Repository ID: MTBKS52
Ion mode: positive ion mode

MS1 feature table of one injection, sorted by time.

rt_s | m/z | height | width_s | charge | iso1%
230 | 637.082 | 7.1e0 | 3 | - | -
230 | 111.020 | 2.1e1 | 8 | - | -
230 | 678.100 | 7.1e0 | 4 | - | -
230 | 115.963 | 5.1e0 | 5 | - | -
231 | 1163.304 | 2.9e1 | 4 | - | -
231 | 159.965 | 8.1e0 | 5 | - | -
232 | 592.619 | 1.9e1 | 3 | - | -
232 | 636.104 | 1.4e1 | 4 | - | -
233 | 330.559 | 1.4e1 | 3 | - | -
235 | 723.107 | 6.1e0 | 4 | - | -
235 | 667.099 | 3.3e1 | 3 | - | -
235 | 625.150 | 2.1e1 | 4 | - | -
236 | 615.172 | 3.5e1 | 5 | - | -
236 | 447.102 | 2.1e1 | 3 | - | -
236 | 333.039 | 1.8e1 | 6 | - | -
236 | 665.583 | 9.1e0 | 3 | - | -
236 | 156.969 | 7.9e0 | 5 | - | -
237 | 158.005 | 1.9e1 | 5 | - | -
237 | 675.130 | 3.0e0 | 5 | - | -
238 | 102.013 | 7.1e0 | 4 | - | -
238 | 757.224 | 3.1e1 | 4 | - | -
239 | 158.009 | 1.5e1 | 8 | - | -
239 | 597.198 | 1.5e1 | 4 | - | -
240 | 128.954 | 3.6e1 | 14 | - | -
241 | 112.020 | 1.5e1 | 4 | - | -
241 | 130.012 | 7.4e0 | 7 | - | -
241 | 110.017 | 6.3e0 | 3 | - | -
241 | 141.966 | 3.7e1 | 8 | - | -
242 | 272.122 | 8.7e0 | 3 | - | -
242 | 652.822 | 3.2e1 | 3 | 1 | 28
243 | 280.034 | 1.5e1 | 4 | - | -
243 | 1185.249 | 2.5e1 | 2 | - | -
243 | 589.148 | 1.2e1 | 5 | - | -
243 | 659.094 | 1.2e1 | 7 | - | -
243 | 1153.320 | 1.1e1 | 3 | - | -
243 | 660.106 | 8.1e0 | 4 | - | -
243 | 117.938 | 5.4e0 | 6 | - | -
244 | 569.848 | 1.2e1 | 4 | - | -
244 | 1521.325 | 2.5e1 | 3 | - | -
244 | 1151.293 | 2.3e1 | 4 | - | -
